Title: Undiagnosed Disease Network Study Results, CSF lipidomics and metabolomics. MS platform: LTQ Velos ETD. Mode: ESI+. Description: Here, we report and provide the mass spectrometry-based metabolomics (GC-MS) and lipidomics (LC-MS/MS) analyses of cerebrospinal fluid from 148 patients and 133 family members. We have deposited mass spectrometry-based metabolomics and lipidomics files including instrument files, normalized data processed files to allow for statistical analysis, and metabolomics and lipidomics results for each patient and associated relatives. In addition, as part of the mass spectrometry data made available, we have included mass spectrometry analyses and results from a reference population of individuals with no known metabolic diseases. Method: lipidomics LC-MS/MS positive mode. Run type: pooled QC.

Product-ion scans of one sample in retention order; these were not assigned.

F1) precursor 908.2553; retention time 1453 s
strong (>30%): 147.0654 149.0446 221.0842 225.0424 281.0510 299.0616 341.0169 342.0167 343.0153 355.0699 356.0695 357.0668 359.0280
medium (5-30%): 207.0320 222.0841 223.0809 239.0952 266.9982 282.0503 283.0487 285.0091 360.0291 361.0260 400.9831 402.9822 415.0355 429.0861 431.0858

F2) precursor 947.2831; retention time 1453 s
strong (>30%): 774.7767 862.6261 888.5988 903.6199 906.7820 918.7335 919.6716 922.4406 930.7305 934.7640 940.5979
medium (5-30%): 800.5795 867.0793 897.5078 901.5354 902.6239 914.6721 926.6747 932.7228

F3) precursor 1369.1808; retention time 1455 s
strong (>30%): 1336.9607
medium (5-30%): 1248.9302 1352.9866
weak (<5%): 1161.0193 1175.1382 1337.6976

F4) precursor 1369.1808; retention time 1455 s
strong (>30%): 1336.0076
medium (5-30%): 1247.9751 1335.3947 1352.0162
weak (<5%): 1173.9785 1247.0256

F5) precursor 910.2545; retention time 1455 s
strong (>30%): 149.0447 221.0839 222.0850 223.0809 281.0502 283.0475 341.0175 342.0182 343.0150 355.0695 356.0680 357.0669 358.0656 359.0304 361.0254
medium (5-30%): 147.0658 151.0415 225.0432 227.0381 239.0950 282.0511 285.0098 299.0619 300.0633 301.0587 344.0155 360.0285 431.0794

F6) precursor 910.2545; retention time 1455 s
strong (>30%): 355.0102 357.0896 429.0244 430.0914 431.0252 432.0806 433.1000
medium (5-30%): 267.0358 268.9623 281.0298 282.0675 282.9931 340.9802 342.0211 343.0562 344.0614 355.9993 357.9990 359.0923 360.0497 505.0384 893.1442
weak (<5%): 251.1708 270.9892 360.9361 654.9720 881.6498 891.9419

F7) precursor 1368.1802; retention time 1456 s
strong (>30%): 1335.0596
medium (5-30%): 1247.0372 1350.9733
weak (<5%): 1159.0383 1173.0590

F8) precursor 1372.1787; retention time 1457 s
strong (>30%): 1338.6619 1339.2711
medium (5-30%): 1250.3051 1251.1641 1354.9392
weak (<5%): 1177.1359

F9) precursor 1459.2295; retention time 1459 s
strong (>30%): 1322.9835 1337.1334 1411.0087
medium (5-30%): 1160.8661 1235.0623 1247.8361 1249.0576 1263.1161 1322.0553 1335.2529 1336.3262 1351.9977 1352.9005 1410.3042 1424.4850 1425.1460 1427.1206 1443.1355
weak (<5%): 1234.3033 1321.0646 1425.9760

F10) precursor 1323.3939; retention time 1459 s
strong (>30%): 429.0353 1261.2279
medium (5-30%): 281.2488 341.0405 355.1434 356.0601 357.2198 430.0942 431.1606 503.1414 504.1235 505.1474 925.6937 953.8649 1074.1639 1147.9017 1160.0756 1161.0093 1162.1366 1200.5554 1217.4901 1235.3839 1236.1265 1258.5295 1260.0382
weak (<5%): 937.7942 1147.1117 1252.3358

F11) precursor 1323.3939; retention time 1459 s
strong (>30%): 355.0582 429.0712 1235.0022 1258.2740 1260.1936
medium (5-30%): 281.0587 354.1938 355.9799 427.7626 430.1185 503.1938 504.0909 536.9148 575.5496 596.9310 936.7791 1022.4072 1027.0226 1135.7188 1146.9209 1161.0178 1169.5522 1233.1549 1242.5554 1243.6533 1259.2256 1286.0673 1288.2861

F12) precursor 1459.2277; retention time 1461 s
strong (>30%): 1248.0880 1322.0863 1336.1691 1351.9785
medium (5-30%): 1160.0464 1174.1531 1234.1315 1247.1792 1262.1548 1335.2269 1409.5260 1410.3024 1424.2661 1426.2708 1442.1871
weak (<5%): 1146.0566 1159.1041 1233.2255 1321.0719 1423.1647 1441.0861

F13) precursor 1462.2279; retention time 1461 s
strong (>30%): 1325.1285 1338.1483 1339.1018 1413.1395 1427.1515
medium (5-30%): 1163.0693 1176.8369 1236.0029 1237.0087 1249.0299 1250.0952 1251.0107 1265.2047 1324.2261 1337.1909 1354.4175 1355.1147 1412.4528 1429.2184 1445.0708
weak (<5%): 1162.0828 1264.4722 1323.2058 1336.4797 1353.4159 1411.5575 1426.1998 1428.3137

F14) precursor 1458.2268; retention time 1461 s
strong (>30%): 1246.9998 1320.9707 1335.0303
medium (5-30%): 1159.0405 1233.0400 1261.0475 1350.4722 1351.1298 1408.4226 1409.2334 1423.0636 1425.0667 1441.1930
weak (<5%): 1145.0305 1172.9397 1423.9663

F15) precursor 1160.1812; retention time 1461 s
strong (>30%): 938.2462 939.0587 1072.9438
medium (5-30%): 536.6665 597.4224 670.9175 683.0869 745.3276 805.1284 880.1135 911.7993 985.2755 986.0575 999.0833 1040.8407 1054.9281 1055.9459 1072.0107 1073.5737 1101.0239 1125.4667 1128.7756 1129.3873 1132.5868 1143.1218 1144.9164 1149.5332 1150.6838

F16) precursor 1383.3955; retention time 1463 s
strong (>30%): 355.1342 429.0685 431.1472 1333.8588 1334.6583 1335.3676 1349.4142
medium (5-30%): 281.1750 341.0885 356.1484 430.1970 445.1837 503.1320 504.1077 505.1498 1208.9288 1296.1216 1319.0935 1347.8469
weak (<5%): 324.9916 327.0239 357.2464 361.1846 371.1470 577.2049 922.8838 1260.2581 1332.4110

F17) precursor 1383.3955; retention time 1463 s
strong (>30%): 355.1125 429.0401 1334.1229
medium (5-30%): 340.9903 342.1018 356.0894 371.1773 415.0378 430.0733 445.0963 503.1316 504.0963 578.2189 1294.9694 1333.0122 1348.1873
weak (<5%): 281.0063 325.0361 652.1514 1318.3802 1347.1248

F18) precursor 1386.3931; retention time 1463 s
strong (>30%): 430.0970 1336.7239 1337.4607 1351.2297
medium (5-30%): 342.1611 355.0098 356.1305 357.2036 358.1584 373.2198 429.0939 431.0156 432.1329 503.1775 504.1547 505.1102 506.0640 1334.3887 1335.6025
weak (<5%): 327.1803 328.1007 341.0182 359.1021 447.2715 507.2408 525.2289 963.3718 1128.8126

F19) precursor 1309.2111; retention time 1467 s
strong (>30%): 1189.0353 1276.6364 1277.2493
medium (5-30%): 1101.0297 1115.0771 1188.1630 1293.1572
weak (<5%): 1292.0747

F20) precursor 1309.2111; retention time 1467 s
strong (>30%): 1276.0499
medium (5-30%): 1100.0508 1114.1671 1187.2277 1188.1163 1292.0657

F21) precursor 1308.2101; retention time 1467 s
strong (>30%): 1187.1378 1275.0695
medium (5-30%): 1099.0282 1113.0724 1291.0887
weak (<5%): 1186.4241

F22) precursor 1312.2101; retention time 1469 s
strong (>30%): 1191.1165 1279.0444 1295.1154
medium (5-30%): 1190.0601
weak (<5%): 1029.1218 1102.1538 1103.1038 1117.1771 1189.2256

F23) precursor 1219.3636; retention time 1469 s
strong (>30%): 355.0883 356.0844 371.0600 372.1477 429.1682 445.0725 447.1559
medium (5-30%): 266.9231 269.0955 281.1277 283.1274 299.1436 325.0521 326.9948 340.9720 342.0099 343.0341 357.1041 373.0730 414.9805 430.2887 431.0959 446.0777 503.2331 504.2512 520.1843 521.1006 667.1833

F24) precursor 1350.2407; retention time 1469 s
strong (>30%): 355.1367 504.3672 1055.2715 1175.2080 1290.8937 1293.7017 1303.8174
medium (5-30%): 344.1823 356.1543 503.4278 681.3848 758.9115 893.2154 1126.3311 1153.9835 1247.0492 1261.2307 1262.8859 1294.9407 1301.7744 1334.2295

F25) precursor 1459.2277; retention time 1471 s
strong (>30%): 1322.9880 1336.4093 1337.0851 1352.9478 1411.1276 1424.9895
medium (5-30%): 1161.0547 1175.0841 1234.0183 1235.0504 1248.0839 1249.0251 1263.1018 1322.2926 1351.6371 1410.1824 1426.4119 1427.1605 1443.1669
weak (<5%): 1147.0314 1334.6522 1335.4391 1442.2683

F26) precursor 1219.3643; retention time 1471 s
strong (>30%): 281.0223 324.9896 341.0071 355.1156 356.1033 370.9663 372.1866 429.0992 445.1051 446.0523
medium (5-30%): 251.0158 264.9107 267.0358 267.9788 281.9476 283.0014 284.9134 297.0524 299.1134 325.9410 342.0022 430.0700 503.1219 504.1667 519.2437 520.2074 1130.8511 1201.0502

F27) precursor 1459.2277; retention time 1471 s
strong (>30%): 1336.0366 1351.8740 1424.0532
medium (5-30%): 1159.9512 1174.0225 1233.9307 1247.0283 1247.9863 1261.8324 1321.3164 1322.0531 1335.3478 1409.9576 1426.1139 1442.0562
weak (<5%): 1158.9208 1232.9247 1350.7070 1408.9255 1423.0229

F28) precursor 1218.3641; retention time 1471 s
strong (>30%): 341.1282 355.0576 371.0873 429.1850 445.0743
medium (5-30%): 251.0360 267.0153 281.1125 325.0762 326.9456 359.0235 503.2994 519.1731 593.2017
weak (<5%): 268.8822 297.1041 299.0456 415.1136 1040.1526 1130.2441 1156.1204 1159.8965 1200.3320 1201.3966

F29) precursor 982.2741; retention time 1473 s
strong (>30%): 147.0656 149.0448 221.0843 225.0428 281.0510 282.0515 299.0617 341.0175 342.0179 343.0156 355.0700 357.0674 359.0284
medium (5-30%): 207.0323 222.0847 239.0949 266.9987 283.0484 285.0094 300.0619 301.0589 356.0706 360.0284 361.0262 415.0365 416.0369 417.0352 429.0886

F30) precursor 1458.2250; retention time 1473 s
strong (>30%): 1334.9688 1350.9875
medium (5-30%): 1158.9667 1233.0490 1247.0010 1261.0345 1320.8888 1408.5778 1409.2300 1422.4521 1423.1268 1425.0343 1441.1416
weak (<5%): 1144.9208 1173.0094 1440.3748

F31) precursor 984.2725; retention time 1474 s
strong (>30%): 147.0654 149.0446 221.0841 222.0844 223.0805 225.0430 281.0508 282.0516 283.0485 299.0612 341.0172 342.0175 343.0155 355.0695 356.0703 357.0675 417.0358
medium (5-30%): 151.0414 207.0322 239.0941 300.0616 301.0590 344.0146 358.0686 359.0300 360.0302 361.0261 415.0377

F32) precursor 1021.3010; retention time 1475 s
strong (>30%): 311.7582 427.3182 577.2381 719.7880 789.1204 857.9225 975.9557 977.8536 978.6221 980.9337 1009.6874 1013.5188
medium (5-30%): 429.0535 663.5803 985.5875 996.8735 1011.7101

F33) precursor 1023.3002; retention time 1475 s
strong (>30%): 445.2056 651.1884 744.5279 949.7573 963.9746 996.6345 1008.6708 1009.4512 1013.3675
medium (5-30%): 946.3140 1014.8552

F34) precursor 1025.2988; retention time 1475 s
strong (>30%): 279.1222 446.1657 564.9787 608.9995 802.9095 804.1008 837.5202 849.1807 862.9732 936.9938 937.9406 1006.6436 1011.0165
medium (5-30%): 430.6776 464.4084 475.0717 503.9635 507.1811 575.0450 700.5568 966.9426 978.7264 982.8651 988.6884 997.6874 1009.3970 1014.9470

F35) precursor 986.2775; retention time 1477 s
strong (>30%): 147.0655 149.0448 151.0413 221.0842 222.0847 223.0807 225.0429 227.0395 281.0509 282.0514 283.0481 284.0489 299.0614 301.0592 341.0169 342.0179 343.0151 344.0158 345.0133 356.0705 357.0673 358.0677 359.0617 361.0257 417.0341
medium (5-30%): 355.0697 362.0266 418.0342

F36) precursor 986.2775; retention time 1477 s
strong (>30%): 281.0441 282.0411 283.0425 284.0433 357.0643 358.0847 429.0971 430.1119 431.0983 432.0956 433.0702 504.0830 505.1179 506.1077 507.1332 508.1024 968.1412
medium (5-30%): 285.0307 341.0111 342.0539 343.0185 344.0111 355.0749 356.0538 359.0632 434.0708 503.0945 969.2983

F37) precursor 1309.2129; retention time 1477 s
strong (>30%): 1189.1288 1276.4788 1277.1493 1293.0239
medium (5-30%): 1027.1036 1101.0646 1115.1211 1188.5233 1203.2839 1291.5789 1293.6654
weak (<5%): 1100.1213 1187.4061

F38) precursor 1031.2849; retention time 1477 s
strong (>30%): 107.0018 147.1374 290.8120 302.7815 422.3258 524.5064 609.6221 704.0952 791.0350

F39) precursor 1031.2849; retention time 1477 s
strong (>30%): 429.9590 613.1021 821.7432 913.3391 943.0311 965.4714 973.5473 986.0771 990.0496 993.4847 995.8902 996.5375 997.4468 1000.9345 1002.3923 1012.5113 1013.7913 1014.4850 1016.7770
medium (5-30%): 432.9298 438.2408 505.1772 661.5989 747.2126 806.2031 970.7907 972.5588 1004.6367

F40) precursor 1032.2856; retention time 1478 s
strong (>30%): 999.8751 1000.8591 1015.6870
medium (5-30%): 751.6451 809.3603 898.0441 983.9271 984.8955 993.5214 996.8417 997.8695 1009.5571 1014.7609 1016.8781
weak (<5%): 357.1185 410.2506 651.7413 785.5805 988.4551 989.6169 991.9826 1002.6439 1003.5059 1021.5974 1022.9167 1029.7081

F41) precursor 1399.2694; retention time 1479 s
strong (>30%): 1277.1078 1293.1227
medium (5-30%): 1101.1226 1115.1030 1175.1373 1188.2003 1189.0856 1262.4968 1263.2489 1275.0098 1276.1562 1292.1649 1351.0682 1365.0598 1367.2992 1383.0098
weak (<5%): 1027.2352 1087.0763 1100.2163 1174.0325 1187.1716 1203.2413 1366.6716

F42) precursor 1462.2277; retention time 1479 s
strong (>30%): 1338.3140 1339.0798 1355.1350 1413.0809 1426.9752
medium (5-30%): 1162.9618 1235.1150 1237.0209 1249.3923 1250.4149 1251.2023 1264.1190 1265.1274 1324.2771 1325.0444 1337.1832 1354.0623 1402.4598 1403.5029 1404.3905 1428.0001 1429.0790 1444.9785
weak (<5%): 1177.1537 1263.0529 1323.1543 1353.0514 1411.8893

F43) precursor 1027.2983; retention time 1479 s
strong (>30%): 92.9915 143.8382 149.0445 151.0184 175.9238 221.0842 234.9323 241.9915 254.0491 281.0510 299.0597 299.9547 301.3665 341.0143 399.4267 427.4078 541.3147 583.7498 598.2543 712.4075 930.8309

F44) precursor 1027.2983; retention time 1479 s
strong (>30%): 281.0560 340.9719 355.0826 415.2194 429.0639 430.0906 503.2054 563.0023 906.2527 938.9407 971.6183 994.1174 997.6824 1009.7827
medium (5-30%): 265.0086 266.9267 282.1600 356.0428 489.0558 504.0886 804.9090 806.0640 864.9085 937.9005 939.8345 967.3129 985.2070 990.6205

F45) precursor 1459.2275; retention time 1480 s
strong (>30%): 1337.0271 1425.1215
medium (5-30%): 1161.0537 1235.1068 1248.2506 1249.1089 1263.1298 1323.1521 1335.6029 1352.4703 1353.1729 1411.1821 1427.2203 1443.0988
weak (<5%): 1351.2590 1402.3846 1410.5491 1423.7300

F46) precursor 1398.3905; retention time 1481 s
strong (>30%): 1275.1481
medium (5-30%): 355.1456 1099.1533 1113.1554 1173.1539 1187.0559 1261.0723 1290.6647 1291.3014 1335.3668 1349.1681 1363.1630 1365.3602 1381.1803
weak (<5%): 1310.2188

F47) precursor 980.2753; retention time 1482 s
strong (>30%): 147.0655 149.0447 221.0842 225.0428 281.0509 299.0616 341.0174 355.0699 359.0283 415.0365
medium (5-30%): 207.0322 239.0948 266.9988 285.0095 295.1031 326.9659 344.9762 400.9843 429.0880 475.0025
weak (<5%): 167.0551 209.0115 324.9875 418.9951

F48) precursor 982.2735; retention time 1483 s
strong (>30%): 147.0656 149.0447 221.0842 225.0429 281.0511 282.0516 283.0485 299.0616 341.0173 342.0179 343.0155 355.0698 356.0704 359.0280
medium (5-30%): 207.0325 222.0847 223.0800 239.0947 266.9981 285.0089 300.0614 357.0674 361.0254 400.9829 415.0371 416.0367 417.0359 429.0879

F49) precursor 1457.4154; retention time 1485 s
strong (>30%): 1335.0032 1408.3385 1409.2224 1423.3149
medium (5-30%): 325.0795 327.0412 355.1287 356.0125 357.1715 429.0849 430.1658 503.1870 504.2575 505.3091 1159.3190 1246.9946 1261.1714 1321.0919 1351.2379 1407.0050 1421.8922
weak (<5%): 326.1502 342.1144 431.1284 502.4623 1169.4756 1392.2100 1393.0562

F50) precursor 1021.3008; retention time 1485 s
strong (>30%): 297.1790 663.8563 765.5970 935.5881 937.0307 973.5242 991.7458 995.8563 1000.7714 1004.6855
medium (5-30%): 281.0515 553.6776 589.2590 819.7791 917.4623 945.1030 982.7203 996.7123 997.3929 1003.0617 1005.7189 1009.9131 1014.8936

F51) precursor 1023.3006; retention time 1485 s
strong (>30%): 311.1312 664.9177 767.7735 902.6992 928.6402 962.9489 965.2822 979.0503 983.7343 989.8821 1000.6277 1008.8795 1011.7909
medium (5-30%): 981.0354 990.7765
